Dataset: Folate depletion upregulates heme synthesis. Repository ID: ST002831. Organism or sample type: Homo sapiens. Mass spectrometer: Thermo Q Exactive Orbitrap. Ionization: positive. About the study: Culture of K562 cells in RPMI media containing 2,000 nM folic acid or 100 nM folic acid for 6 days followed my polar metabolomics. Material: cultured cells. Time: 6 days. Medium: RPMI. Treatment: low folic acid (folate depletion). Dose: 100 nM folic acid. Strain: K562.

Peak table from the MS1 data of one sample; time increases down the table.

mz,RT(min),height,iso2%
241.082,11.26,1.2e5,-
298.053,11.26,1.1e5,-
319.161,11.26,1.1e5,-
243.072,11.29,1.6e6,-
712.507,11.29,1.3e6,-
679.205,11.29,9.0e5,-
287.087,11.29,5.4e5,-
623.694,11.29,5.4e5,-
623.068,11.29,4.1e5,-
127.039,11.29,4.0e5,-
283.019,11.29,3.9e5,-
330.093,11.29,3.5e5,-
207.006,11.29,2.6e5,-
415.098,11.29,1.8e5,-
269.077,11.29,1.8e5,-
299.051,11.29,1.8e5,-
187.000,11.33,7.7e5,-
140.995,11.33,4.5e5,-
225.016,11.33,4.1e5,-
397.097,11.33,3.6e5,-
375.090,11.33,3.4e5,-
449.077,11.33,2.9e5,-
380.082,11.33,2.2e5,-
128.046,11.33,2.0e5,-
242.077,11.33,1.2e5,-
243.026,11.36,6.3e5,-
375.095,11.36,3.6e5,-
208.982,11.36,2.7e5,-
996.906,11.36,1.4e5,-
228.232,11.36,1.3e5,-
997.107,11.36,1.1e5,-
244.093,11.36,1.0e5,-
712.077,11.40,1.3e6,-
830.589,11.40,4.7e5,-
623.820,11.40,2.9e5,-
406.062,11.40,2.5e5,-
197.092,11.40,1.8e5,-
404.026,11.40,1.7e5,-
623.318,11.44,1.2e6,-
712.650,11.44,6.6e5,-
157.025,11.44,5.9e5,-
830.756,11.44,4.8e5,-
712.793,11.44,4.3e5,-
257.077,11.44,2.4e5,-
831.257,11.44,2.2e5,-
996.706,11.44,1.8e5,-
121.003,11.44,1.6e5,-
830.422,11.44,1.5e5,-
139.014,11.44,1.2e5,-
410.094,11.44,1.2e5,-
712.363,11.47,1.4e6,-
623.444,11.47,1.0e6,-
623.569,11.47,9.7e5,-
623.193,11.47,9.0e5,-
484.277,11.47,4.5e5,-
263.087,11.47,3.9e5,-
181.009,11.47,2.0e5,-
314.048,11.47,1.6e5,-
313.064,11.47,1.3e5,-
271.056,11.47,1.3e5,-
292.066,11.47,1.2e5,-
262.139,11.51,2.0e5,-
330.043,11.55,1.2e5,-
325.088,11.55,1.0e5,-
290.146,11.58,5.9e5,-
323.069,11.58,2.1e5,-
278.098,11.58,1.6e5,-
175.144,11.58,1.4e5,-
294.072,11.58,1.1e5,-
351.067,11.62,1.2e6,-
362.063,11.62,3.9e5,-
290.098,11.62,3.4e5,-
329.059,11.62,1.8e5,-
330.073,11.66,1.5e5,-
139.087,11.69,6.2e5,-
234.077,11.69,5.2e5,-
72.081,11.69,1.2e5,-
349.088,11.69,1.1e5,-
250.051,11.69,1.0e5,-
238.038,11.73,4.6e5,-
494.108,11.73,3.8e5,-
129.139,11.73,3.6e5,-
194.118,11.73,2.0e5,-
150.979,11.73,1.4e5,-
215.223,11.73,1.3e5,-
112.112,11.73,1.2e5,-
168.990,11.77,2.6e5,-
275.567,11.77,1.6e5,-
484.117,11.80,6.0e5,-
203.150,11.80,5.4e5,-
277.103,11.80,5.3e5,-
231.044,11.80,4.0e5,-
651.111,11.80,2.6e5,-
259.092,11.80,2.5e5,-
657.125,11.80,2.5e5,-
298.570,11.80,1.4e5,-
355.074,11.80,1.2e5,-
355.098,11.80,1.2e5,-
185.038,11.80,1.2e5,-
252.997,11.80,1.0e5,-
285.072,11.84,5.1e5,-
444.032,11.84,3.1e5,-
344.181,11.84,2.2e5,-
307.065,11.84,2.1e5,-
200.165,11.84,1.9e5,-
545.137,11.84,1.7e5,-
590.090,11.84,1.3e5,-
162.076,11.87,7.1e5,-
180.087,11.87,5.6e5,-
228.196,11.87,4.2e5,-
132.066,11.87,4.0e5,-
195.025,11.87,2.7e5,-
226.180,11.87,2.1e5,-
144.066,11.87,1.9e5,-
388.110,11.87,1.8e5,-
219.098,11.87,1.7e5,-
385.134,11.87,1.5e5,-
143.082,11.87,1.3e5,-
214.099,11.87,1.1e5,-
268.104,11.87,1.1e5,-
263.087,11.91,1.4e6,-
245.077,11.91,9.7e5,-
258.110,11.91,8.4e5,-
331.077,11.91,7.0e5,-
249.072,11.91,5.7e5,-
172.024,11.91,3.4e5,-
259.021,11.91,1.3e5,-
171.040,11.91,1.3e5,-
239.139,11.95,1.1e6,-
519.110,11.95,5.5e5,-
279.082,11.95,3.4e5,-
320.061,11.95,2.6e5,-
321.093,11.95,2.0e5,-
215.030,11.95,1.3e5,-
164.128,11.95,1.2e5,-
520.972,11.98,9.2e5,18
344.061,11.98,8.7e5,-
524.956,11.98,3.7e5,13
528.926,11.98,2.5e5,-
97.029,11.98,1.6e5,-
522.923,11.98,1.5e5,-
312.035,11.98,1.5e5,-
227.055,11.98,1.2e5,-
302.051,11.98,1.2e5,-
154.086,11.98,1.0e5,-
308.044,12.00,1.3e5,-
243.026,12.02,1.0e6,-
547.973,12.02,5.7e5,17
338.065,12.02,5.5e5,-
269.029,12.02,5.3e5,-
225.016,12.02,5.0e5,-
523.973,12.02,4.1e5,-
320.054,12.02,2.1e5,-
380.083,12.02,1.5e5,-
225.040,12.02,1.4e5,-
207.006,12.02,1.3e5,-
109.029,12.02,1.1e5,-
563.949,12.02,1.1e5,-
547.142,12.02,1.1e5,-
74.097,12.06,1.3e6,-
176.995,12.06,7.5e5,-
127.039,12.06,3.6e5,-
188.116,12.06,1.4e5,-
421.109,12.06,1.3e5,-
389.119,12.06,1.1e5,-
310.009,12.09,1.5e6,-
292.982,12.09,1.4e6,-
314.964,12.09,3.3e5,-
154.045,12.09,2.5e5,-
846.943,12.09,1.4e5,-
304.066,12.09,1.3e5,-
441.099,12.09,1.2e5,-
824.972,12.09,1.1e5,-
632.978,12.09,1.0e5,-
152.092,12.13,1.1e6,-
345.045,12.13,1.1e6,-
362.072,12.13,9.2e5,-
362.985,12.13,6.6e5,-
277.199,12.13,5.2e5,-
194.085,12.13,4.9e5,-
210.061,12.13,2.7e5,-
256.030,12.17,2.8e5,-
448.109,12.17,2.3e5,-
313.019,12.17,2.2e5,-
109.101,12.17,1.1e5,-
339.264,12.20,3.5e5,-
367.027,12.20,2.9e5,-
284.197,12.20,2.6e5,-
383.002,12.20,1.4e5,-
292.066,12.20,1.0e5,-
301.067,12.24,9.0e5,-
243.061,12.24,3.4e5,-
384.967,12.24,1.5e5,-
266.967,12.28,4.1e5,-
169.134,12.28,1.1e5,-
199.108,12.31,1.1e6,-
505.961,12.31,1.0e6,-
356.076,12.31,4.2e5,-
273.072,12.31,3.9e5,-
353.004,12.31,3.1e5,-
606.086,12.31,1.5e5,-
287.087,12.31,1.3e5,-
464.082,12.31,1.2e5,-
507.963,12.31,1.1e5,-
463.114,12.31,1.1e5,-
506.963,12.38,2.0e5,-
527.942,12.42,1.4e5,-
298.187,12.42,1.2e5,-
328.075,12.42,1.2e5,-
211.108,12.42,1.1e5,-
306.093,12.42,1.1e5,-
360.093,12.46,1.7e5,-
189.160,12.53,1.3e6,-
314.048,12.53,1.3e5,-
315.035,12.57,1.3e6,-
424.073,12.57,6.0e5,-
424.102,12.57,4.3e5,-
332.061,12.57,3.2e5,-
337.017,12.57,3.1e5,-
434.087,12.57,1.4e5,-
429.028,12.57,1.3e5,-
407.046,12.57,1.3e5,-
210.040,12.60,3.4e5,-
172.133,12.60,3.2e5,-
330.073,12.60,1.1e5,-
241.118,12.64,3.3e5,-
185.129,12.64,2.5e5,-
218.114,12.64,1.2e5,-
258.110,12.71,9.7e5,-
129.139,12.71,8.8e5,-
369.250,12.71,4.1e5,-
175.119,12.71,3.7e5,-
129.066,12.71,3.7e5,-
125.071,12.71,3.4e5,-
72.081,12.71,2.2e5,-
203.053,12.71,2.1e5,-
113.071,12.71,2.0e5,-
203.223,12.71,1.5e5,-
250.051,12.71,1.1e5,-
144.928,12.71,1.1e5,-
340.063,12.75,2.9e5,-
115.087,12.79,6.1e5,-
306.076,12.79,3.7e5,-
412.941,12.79,1.7e5,-
933.721,12.79,1.7e5,-
884.526,12.79,1.3e5,-
357.250,12.82,4.2e5,-
390.959,12.82,3.1e5,-
988.589,12.82,2.8e5,-
259.129,12.82,2.2e5,-
933.666,12.82,1.7e5,-
97.029,12.82,1.5e5,-
453.956,12.82,1.2e5,-
933.613,12.82,1.1e5,-
372.035,12.86,2.3e5,-
179.129,12.86,2.1e5,-
988.704,12.86,1.8e5,-
221.113,12.86,1.1e5,-
988.764,12.90,1.8e5,-
933.889,12.90,1.4e5,-
933.501,12.90,1.3e5,-
933.945,12.90,1.2e5,-
405.010,12.93,4.9e5,-
563.978,12.93,2.5e5,-
598.069,12.93,2.5e5,-
603.025,12.93,1.5e5,-
989.585,12.93,1.1e5,-
523.999,13.00,1.1e6,-
545.967,13.00,5.2e5,20
933.833,13.00,1.7e5,-
376.051,13.00,1.2e5,-
393.078,13.04,3.1e5,-
335.145,13.04,1.2e5,-
243.158,13.08,2.9e5,-
988.648,13.08,1.6e5,-
933.610,13.08,1.1e5,-
494.108,13.08,1.1e5,-
710.220,13.08,1.1e5,-
455.081,13.11,7.9e5,-
933.777,13.11,1.7e5,-
477.064,13.11,1.3e5,-
161.129,13.15,8.7e5,-
989.528,13.15,1.2e5,-
144.102,13.19,5.0e5,-
229.118,13.22,2.3e5,-
185.092,13.22,1.9e5,-
659.672,13.33,5.5e5,-
155.082,13.33,4.8e5,-
857.570,13.33,1.8e5,-
714.560,13.37,8.6e5,-
714.476,13.37,5.5e5,-
659.980,13.37,5.1e5,-
779.701,13.37,4.0e5,-
714.394,13.37,2.5e5,-
189.087,13.37,2.3e5,-
612.552,13.37,1.7e5,-
571.983,13.37,1.1e5,-
659.826,13.41,8.5e5,-
659.748,13.41,6.9e5,-
659.902,13.41,5.7e5,-
857.370,13.41,3.2e5,-
779.337,13.41,2.9e5,-
612.838,13.41,2.9e5,-
660.134,13.41,2.7e5,-
612.910,13.41,2.6e5,-
660.211,13.41,1.4e5,-
137.028,13.41,1.1e5,-
612.695,13.44,4.0e5,-
659.517,13.44,2.1e5,-
612.981,13.44,1.4e5,-
714.810,13.48,1.0e6,-
779.610,13.48,4.6e5,-
660.057,13.48,3.6e5,-
779.428,13.48,3.1e5,-
715.144,13.48,2.8e5,-
857.271,13.48,1.6e5,-
137.114,13.48,1.5e5,-
779.973,13.48,1.4e5,-
536.166,13.48,1.3e5,-
261.121,13.48,1.2e5,-
137.063,13.48,1.1e5,-
187.127,13.48,1.0e5,-
714.643,13.51,1.3e6,-
714.727,13.51,1.2e6,-
289.139,13.51,6.7e5,-
360.033,13.51,6.2e5,-
659.594,13.51,4.7e5,-
612.623,13.51,4.2e5,-
137.065,13.51,4.0e5,-
779.792,13.51,3.8e5,-
137.076,13.51,3.8e5,-
857.471,13.51,2.5e5,-
857.671,13.51,2.2e5,-
137.079,13.51,2.0e5,-
388.023,13.51,1.4e5,-
715.228,13.51,1.3e5,-
572.117,13.51,1.2e5,-
709.722,13.51,1.1e5,-
304.066,13.55,9.7e5,-
367.135,13.55,6.8e5,-
138.068,13.55,4.3e5,-
779.519,13.55,4.2e5,-
366.041,13.55,3.7e5,-
715.061,13.55,3.3e5,-
286.056,13.55,2.9e5,-
779.883,13.55,2.9e5,-
276.071,13.55,2.3e5,-
665.129,13.55,2.2e5,-
139.078,13.55,1.7e5,-
555.147,13.55,1.6e5,-
258.061,13.55,1.5e5,-
194.045,13.55,1.4e5,-
572.050,13.55,1.4e5,-
139.075,13.55,1.3e5,-
613.053,13.55,1.3e5,-
234.077,13.59,4.8e5,-
137.064,13.59,1.8e5,-
250.051,13.59,1.5e5,-
612.766,13.62,4.5e5,-
215.103,13.62,1.3e5,-
203.053,13.62,1.1e5,-
137.066,13.66,4.5e5,-
316.188,13.66,1.6e5,-
660.211,13.66,1.0e5,-
255.098,13.70,1.1e5,-
572.049,13.73,1.3e5,-
571.916,13.81,1.2e5,-
933.117,13.84,1.2e5,-
571.983,13.88,1.2e5,-
317.062,13.95,4.5e5,-
169.095,13.95,2.0e5,-
191.077,13.95,1.6e5,-
155.127,13.99,6.8e5,-
218.186,13.99,4.6e5,-
137.104,13.99,4.3e5,-
84.081,13.99,2.4e5,-
129.102,13.99,2.2e5,-
144.982,14.17,1.6e5,-
129.139,14.24,1.0e6,-
612.696,14.32,1.1e5,-
70.065,14.32,1.1e5,-
175.111,14.39,4.8e5,-
70.065,14.39,2.1e5,-
245.113,14.42,1.5e5,-
175.111,14.46,9.9e5,-
129.139,14.50,1.0e6,-
175.108,14.50,3.7e5,-
130.098,14.53,1.3e6,-
238.115,14.53,2.5e5,-
175.105,14.53,1.9e5,-
179.091,14.53,1.5e5,-
177.119,14.53,1.3e5,-
175.111,14.57,1.2e6,-
197.101,14.57,1.2e6,-
175.127,14.57,1.1e6,-
386.207,14.57,9.8e5,-
349.231,14.57,9.0e5,-
175.056,14.57,3.0e5,-
659.671,14.57,1.7e5,-
254.093,14.57,1.3e5,-
